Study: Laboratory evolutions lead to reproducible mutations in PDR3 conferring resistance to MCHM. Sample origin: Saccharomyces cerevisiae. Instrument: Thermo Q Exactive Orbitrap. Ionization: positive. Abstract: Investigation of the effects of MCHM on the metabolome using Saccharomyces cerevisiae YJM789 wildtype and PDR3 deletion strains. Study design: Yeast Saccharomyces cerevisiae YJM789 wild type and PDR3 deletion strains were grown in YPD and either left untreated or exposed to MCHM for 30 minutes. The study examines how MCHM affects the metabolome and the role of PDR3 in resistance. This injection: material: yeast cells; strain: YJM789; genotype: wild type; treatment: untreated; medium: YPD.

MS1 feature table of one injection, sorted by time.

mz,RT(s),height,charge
142.123,264,5.6e4,-
338.317,264,5.4e4,-
89.072,265,8.1e4,-
153.139,265,7.8e4,-
351.294,265,6.4e4,-
314.197,265,5.5e4,-
393.286,265,4.9e4,-
106.014,265,9.0e4,-
422.239,266,6.4e4,-
408.223,267,7.2e4,-
271.153,267,7.0e4,-
117.111,267,5.9e4,-
122.082,267,5.4e4,-
148.112,268,5.5e4,-
144.988,268,5.5e4,-
130.065,268,5.3e4,-
57.070,269,5.1e4,-
84.058,270,3.5e5,-
284.295,270,6.5e4,-
391.342,270,6.3e4,-
586.380,270,6.1e4,-
322.186,270,6.0e4,-
120.081,270,5.1e4,-
344.207,270,5.1e4,-
492.317,270,5.0e4,-
136.076,270,4.8e4,-
338.317,270,4.4e4,-
358.223,271,5.5e4,-
446.254,271,5.4e4,-
164.107,272,5.6e4,-
88.051,273,6.3e4,-
450.379,273,5.7e4,-
504.317,273,5.2e4,-
404.337,273,6.1e4,-
155.118,273,5.9e4,-
57.071,273,5.0e4,-
330.191,273,4.9e4,-
366.249,274,6.9e4,-
424.254,274,4.8e4,-
133.060,275,7.1e4,-
460.290,275,6.2e4,-
84.058,276,2.6e5,-
269.175,276,8.0e4,-
410.239,276,7.5e4,-
315.179,276,7.3e4,-
117.066,277,5.3e4,-
492.317,278,5.0e4,-
130.123,279,6.1e4,-
101.068,280,5.5e4,-
396.332,280,5.2e4,-
295.152,281,7.6e4,-
408.296,281,5.8e4,-
450.379,282,6.9e4,-
364.270,282,6.6e4,-
734.468,282,6.2e4,-
369.428,282,5.4e4,-
397.221,282,5.0e4,-
164.144,283,8.7e4,-
393.286,283,6.8e4,-
391.341,283,6.8e4,-
351.294,283,6.5e4,-
289.238,283,6.5e4,-
330.191,283,5.4e4,-
386.295,283,5.3e4,-
169.170,284,7.3e4,-
155.118,284,6.4e4,-
172.153,284,6.2e4,-
338.317,284,5.1e4,-
88.051,285,6.2e4,-
454.301,285,5.9e4,-
344.243,285,8.2e4,-
117.066,285,6.1e4,-
89.072,285,5.8e4,-
506.333,285,5.5e4,-
466.410,288,5.2e4,-
321.132,289,6.6e4,-
389.251,289,6.1e4,-
441.189,289,6.0e4,-
356.192,289,5.6e4,-
391.342,289,6.3e4,-
138.078,289,5.7e4,-
139.112,289,5.5e4,-
130.123,291,6.5e4,-
358.368,292,8.1e4,-
244.227,292,6.9e4,-
396.333,293,6.7e4,-
106.014,293,5.7e4,-
586.379,294,6.7e4,-
398.239,294,5.9e4,-
117.066,295,5.8e4,-
275.277,297,6.5e4,-
408.296,297,6.2e4,-
